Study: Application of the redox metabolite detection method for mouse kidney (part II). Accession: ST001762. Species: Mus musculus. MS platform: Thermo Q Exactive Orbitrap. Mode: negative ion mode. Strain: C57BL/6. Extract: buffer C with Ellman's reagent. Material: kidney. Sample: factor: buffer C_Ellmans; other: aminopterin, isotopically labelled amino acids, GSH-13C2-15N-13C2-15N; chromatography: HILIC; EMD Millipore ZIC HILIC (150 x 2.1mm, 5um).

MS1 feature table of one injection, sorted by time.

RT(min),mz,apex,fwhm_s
10.68,266.968,2.9e5,11
10.68,309.047,2.3e5,6
10.68,359.015,2.0e5,10
10.68,317.033,1.9e5,5
10.68,553.903,1.3e5,13
10.68,198.986,1.3e5,26
10.68,370.979,1.3e5,6
10.68,434.039,1.2e5,10
10.68,308.099,1.2e5,15
10.68,307.031,9.4e4,13
10.72,412.883,7.1e5,16
10.72,312.978,6.3e5,7
10.72,261.038,5.7e5,13
10.72,304.992,3.1e5,13
10.72,96.977,2.2e5,15
10.72,314.064,2.2e5,11
10.72,236.903,2.0e5,17
10.72,434.865,1.6e5,13
10.72,727.115,1.5e5,9
10.72,392.016,1.5e5,15
10.72,410.955,1.2e5,9
10.72,372.119,1.1e5,13
10.72,253.217,1.0e5,14
10.72,475.030,1.0e5,9
10.74,425.039,1.2e6,12
10.74,348.026,4.2e5,11
10.74,408.047,3.3e5,10
10.74,467.045,2.5e5,11
10.74,311.981,1.4e5,9
10.75,173.009,1.1e6,37
10.75,221.060,4.7e5,13
10.75,377.014,4.6e5,11
10.75,328.938,4.3e5,14
10.75,346.948,4.0e5,21
10.75,257.982,3.3e5,5
10.75,320.075,3.3e5,16
10.75,424.041,2.7e5,12
10.75,80.965,2.1e5,84
10.75,364.066,2.0e5,12
10.75,601.140,1.7e5,18
10.75,390.956,1.7e5,11
10.75,306.083,1.5e5,12
10.75,426.914,1.3e5,8
10.75,315.096,1.2e5,11
10.75,193.072,1.1e5,11
10.75,532.842,1.1e5,9
10.75,330.880,1.1e5,6
10.75,325.185,1.0e5,27
10.77,286.060,4.1e5,4
10.77,274.141,4.1e5,14
10.77,406.032,3.3e5,25
10.77,386.098,1.7e5,12
10.77,304.061,1.2e5,10
10.79,176.028,8.2e5,28
10.79,135.035,5.9e5,11
10.79,318.096,4.6e5,5
10.79,390.037,4.3e5,4
10.79,503.055,4.1e5,4
10.79,630.141,3.9e5,13
10.79,379.033,2.3e5,25
10.79,247.130,2.1e5,13
10.79,381.215,1.8e5,12
10.79,331.163,1.6e5,12
10.79,354.073,1.4e5,6
10.79,254.698,1.4e5,8
10.79,657.158,1.3e5,6
10.79,224.083,1.1e5,6
10.79,346.126,1.1e5,9
10.79,396.992,1.1e5,6
10.79,307.048,1.1e5,15
10.81,559.180,2.8e5,17
10.81,317.183,2.8e5,13
10.82,217.119,9.6e5,15
10.82,135.024,8.7e5,9
10.82,299.015,7.1e5,21
10.82,503.162,6.0e5,16
10.82,179.048,5.1e5,13
10.82,88.988,5.0e5,15
10.82,326.974,3.8e5,19
10.82,387.011,3.8e5,13
10.82,141.019,3.4e5,9
10.82,298.060,3.2e5,11
10.82,578.960,2.3e5,11
10.82,159.030,1.8e5,21
10.82,353.053,1.8e5,6
10.82,225.062,1.4e5,9
10.82,336.888,1.3e5,11
10.82,337.126,1.3e5,18
10.82,229.959,1.2e5,14
10.82,279.037,1.1e5,15
10.82,174.013,1.0e5,22
10.82,498.058,9.9e4,4
10.82,304.983,9.8e4,13
10.84,437.019,1.3e5,16
10.86,143.108,9.2e5,221
10.86,75.009,8.9e5,26
10.86,125.024,3.7e5,19
10.86,235.014,3.5e5,17
10.86,157.012,3.4e5,19
10.86,99.009,3.3e5,30
10.86,207.004,2.9e5,9
10.86,245.126,2.9e5,11
10.86,285.019,2.4e5,15
10.86,279.053,1.6e5,8
10.86,409.100,1.5e5,12
10.86,134.987,1.5e5,9
10.86,143.035,1.2e5,34
10.86,177.041,1.1e5,13
10.86,458.999,9.8e4,6
10.89,84.009,8.4e5,275
10.89,201.038,8.1e5,21
10.89,228.997,6.9e5,18
10.89,303.131,5.0e5,14
10.89,224.033,4.9e5,15
10.89,368.009,3.7e5,18
10.89,319.044,3.7e5,15
10.89,332.063,3.5e5,4
10.89,263.038,3.4e5,14
10.89,497.055,3.3e5,12
10.89,71.014,2.5e5,24
10.89,72.993,2.4e5,22
10.89,306.113,2.1e5,10
10.89,361.009,2.1e5,16
10.89,89.006,2.0e5,9
10.89,182.997,1.7e5,15
10.89,212.033,1.7e5,11
10.89,389.018,1.5e5,9
10.89,316.991,1.4e5,6
10.89,304.061,1.4e5,6
10.89,381.049,1.2e5,6
10.89,295.886,1.2e5,6
10.89,347.059,1.2e5,6
10.89,244.059,1.0e5,6
10.89,241.217,1.0e5,6
10.89,417.042,9.7e4,9
10.91,367.106,2.2e5,13
10.93,394.068,1.1e6,17
10.93,359.120,8.3e5,15
10.93,560.142,6.6e5,12
10.93,422.993,4.2e5,15
10.93,535.037,4.1e5,16
10.93,456.993,3.5e5,16
10.93,279.566,3.1e5,13
10.93,351.038,2.8e5,24
10.93,310.988,2.7e5,24
10.93,96.977,2.4e5,67
10.93,115.040,2.3e5,93
10.93,422.999,2.2e5,15
10.93,423.061,1.6e5,15
10.93,245.028,1.3e5,15
10.93,273.146,1.2e5,10
10.93,135.045,1.1e5,17
10.93,297.047,1.1e5,9
10.93,239.077,1.0e5,11
10.93,422.984,1.0e5,17
10.97,135.036,7.0e5,9
10.97,366.108,5.8e5,11
10.97,179.065,4.6e5,15
10.97,135.035,4.5e5,15
10.97,527.957,3.5e5,14
10.97,313.081,2.9e5,11
10.97,416.040,2.8e5,17
10.97,193.055,2.5e5,11
10.97,253.086,2.3e5,11
10.97,219.049,2.0e5,15
10.97,283.030,1.4e5,10
10.99,282.020,1.3e6,14
10.99,263.475,3.2e5,14
10.99,561.145,1.1e5,13
11.00,137.035,9.8e5,9
11.00,402.995,6.9e5,13
11.00,289.141,3.3e5,11
11.00,652.049,3.0e5,13
11.00,587.031,2.1e5,13
11.00,282.522,2.0e5,13
11.00,506.992,1.9e5,15
11.00,415.124,1.4e5,11
11.00,685.011,1.4e5,13
11.00,348.956,1.2e5,15
11.00,74.025,1.1e5,17
11.02,325.520,3.2e5,14
11.04,317.147,8.2e5,14
11.04,135.035,6.6e5,17
11.04,251.104,2.1e5,11
11.04,439.019,2.1e5,10
11.04,372.004,2.1e5,16
11.04,189.052,2.0e5,11
11.04,207.114,1.9e5,11
11.04,152.927,1.4e5,50
11.04,580.026,9.7e4,6
11.07,230.997,5.1e5,21
11.07,274.104,1.8e5,14
11.07,246.992,1.3e5,13
11.07,308.979,9.7e4,9
11.11,157.123,8.6e5,352
11.11,454.076,8.4e5,14
11.11,536.069,3.0e5,14
11.11,482.103,2.4e5,16
11.11,570.074,2.0e5,14
11.11,481.168,1.9e5,12
11.11,394.012,1.8e5,17
11.11,127.004,1.2e5,65
11.11,365.036,1.1e5,12
11.15,177.546,7.6e5,15
11.15,460.028,6.2e5,13
11.15,378.081,3.2e5,14
11.15,282.085,2.4e5,12
11.15,310.115,2.2e5,30
11.15,725.112,1.8e5,13
11.15,166.054,1.7e5,50
11.15,180.066,1.5e5,15
11.15,286.060,1.5e5,10
11.15,719.161,1.4e5,9
11.15,262.963,1.0e5,16
11.15,385.063,9.9e4,12
11.18,289.116,5.2e5,10
11.18,384.033,4.7e5,12
11.18,403.148,3.3e5,11
11.18,465.151,3.3e5,13
11.18,307.151,2.0e5,24
11.18,459.199,1.9e5,14
11.18,395.969,1.6e5,12
11.18,840.052,1.5e5,15
11.18,382.966,1.3e5,27
11.18,298.047,1.2e5,23
11.18,548.044,1.1e5,9
11.20,482.010,1.6e5,14
11.22,310.008,3.6e5,12
11.22,241.012,2.5e5,13
11.22,362.998,1.2e5,12
11.22,82.455,9.7e4,15
11.24,620.023,2.6e5,13
11.25,332.110,2.8e5,15
11.25,377.013,2.7e5,15
11.25,154.975,2.1e5,13
11.25,269.091,1.3e5,13
11.25,764.056,1.1e5,13
11.25,370.979,1.1e5,12
11.25,112.988,1.0e5,15
11.25,206.968,9.7e4,22
11.27,299.065,2.6e5,13
11.29,349.055,1.9e5,19
11.29,357.000,1.5e5,12
11.29,131.035,1.1e5,61
11.29,337.044,1.1e5,11
11.29,226.942,9.9e4,9
11.29,461.082,9.9e4,9
11.29,481.001,9.6e4,11
11.33,129.019,1.0e6,9
11.33,118.999,7.6e5,17
11.33,373.066,2.0e5,12
11.33,378.189,1.4e5,12
11.34,425.081,9.0e5,13
11.36,78.959,8.0e5,9
11.36,203.104,7.0e5,13
11.36,137.041,4.8e5,15
11.36,318.095,4.5e5,19
11.36,361.019,2.8e5,26
11.36,149.009,2.7e5,15
11.36,517.156,2.2e5,9
11.36,297.071,2.1e5,12
11.36,289.068,2.0e5,14
11.36,449.082,1.5e5,11
11.36,427.053,1.3e5,13
11.36,115.046,1.3e5,13
11.36,112.987,1.1e5,15
11.36,158.127,9.5e4,50
11.40,263.041,9.9e5,18
11.40,483.127,6.7e5,11
11.40,339.037,6.1e5,18
11.40,344.160,6.0e5,13
11.40,242.057,2.3e5,13
11.40,368.059,1.0e5,12
11.40,257.982,9.5e4,4
11.43,241.049,1.6e5,6
11.43,380.048,1.3e5,27
11.43,103.999,1.2e5,56
11.43,295.108,9.5e4,16
11.43,210.034,9.5e4,43
11.47,367.052,3.8e5,30
11.47,304.079,2.3e5,14
11.47,433.104,2.1e5,14
11.47,229.959,1.5e5,33
11.47,535.084,1.3e5,15
11.47,347.069,1.1e5,11
11.47,195.051,1.0e5,15
11.47,505.109,9.7e4,15
11.49,632.100,4.6e5,15
11.49,261.073,2.6e5,13
11.49,382.093,1.6e5,12
11.49,285.024,1.4e5,22
11.49,551.154,1.0e5,13
11.51,403.113,3.0e5,14
11.51,197.997,2.7e5,11
11.51,102.056,2.1e5,15
11.51,315.545,1.4e5,12
11.52,407.065,2.5e5,11
11.54,221.030,2.3e5,15
11.54,216.048,1.3e5,13
11.54,187.025,1.1e5,17
11.54,331.070,1.0e5,12
11.56,290.099,6.0e5,13
11.58,353.005,5.0e5,12
11.58,172.958,3.1e5,61
11.58,189.088,2.7e5,15
11.58,348.105,1.8e5,11
11.58,312.008,1.8e5,24
11.58,144.976,1.3e5,65
11.58,175.999,1.1e5,13
11.61,196.984,1.7e5,133
11.61,122.968,1.4e5,37
11.61,236.023,1.2e5,12
11.61,158.944,1.2e5,26
11.61,197.972,9.5e4,9
11.61,198.954,9.4e4,26
11.65,265.020,1.1e6,10
11.65,176.028,7.4e5,26
11.65,210.972,6.3e5,17
11.65,321.131,4.1e5,14
11.65,197.996,2.9e5,11
11.65,281.015,2.3e5,15
11.65,260.125,2.2e5,14
11.65,278.015,2.0e5,14
11.65,237.125,1.7e5,46
11.65,302.065,1.4e5,14
11.65,156.943,1.4e5,39
11.65,262.953,1.3e5,11
11.65,341.109,9.6e4,22
11.65,289.949,9.5e4,12
11.69,166.975,1.3e6,17
11.69,209.976,1.6e5,17
11.69,200.965,1.5e5,11
11.69,296.026,1.3e5,13
11.69,110.970,1.2e5,11
11.72,288.950,7.1e5,14
11.72,588.076,4.0e5,14
11.72,582.981,2.0e5,17
11.72,287.954,1.9e5,14
11.72,270.939,1.8e5,12
11.72,116.983,1.2e5,54
11.74,351.057,7.3e5,12
11.74,359.003,1.1e5,12
11.76,313.004,5.4e5,33
11.76,89.024,4.1e5,162
11.76,186.965,1.6e5,15
11.76,244.952,1.0e5,17
11.79,168.964,9.8e5,17
11.79,204.999,7.7e5,20
11.79,118.942,6.4e5,9
11.79,264.942,6.2e5,7
11.79,216.981,5.7e5,20
11.79,247.057,1.6e5,16
11.79,390.982,1.6e5,13
11.79,575.077,1.3e5,13
11.79,293.534,1.2e5,11
11.79,219.015,1.1e5,11
11.79,589.079,1.1e5,12
11.79,667.067,1.1e5,7
11.79,182.010,1.1e5,52
11.79,228.921,9.8e4,11
11.79,170.959,9.7e4,15
11.81,611.148,9.0e5,13
11.81,285.987,1.6e5,12
11.83,305.069,4.4e5,12
11.83,138.971,4.2e5,11
11.83,282.953,3.2e5,11
11.83,275.017,2.9e5,16
11.83,270.925,1.7e5,11
11.83,116.929,1.3e5,37
11.83,252.915,1.2e5,14
11.83,199.008,1.1e5,24
11.83,152.917,1.1e5,11
11.83,303.998,9.4e4,14
11.85,302.967,1.8e5,12
11.85,306.998,1.3e5,12
11.87,272.992,1.2e6,10
11.87,304.982,1.0e6,5
11.87,186.004,9.7e5,17
11.87,174.937,7.4e5,15
11.87,273.002,7.0e5,14
11.87,98.956,6.0e5,15
11.87,370.970,4.5e5,11
11.87,492.932,4.2e5,11
11.87,665.217,3.2e5,12
11.87,216.919,3.1e5,20
11.87,339.027,2.5e5,16
11.87,232.883,1.5e5,13
11.87,463.004,1.4e5,12
11.87,391.033,1.3e5,3
11.87,257.981,1.3e5,7
11.87,356.099,1.3e5,5
11.90,154.015,1.2e6,20
11.90,196.924,5.5e5,9
11.90,124.017,3.3e5,15
11.90,142.015,3.1e5,17
11.90,336.859,3.0e5,11
11.90,125.024,2.3e5,15
11.90,98.964,1.3e5,11
11.90,218.905,1.1e5,9
11.92,311.949,1.0e5,10
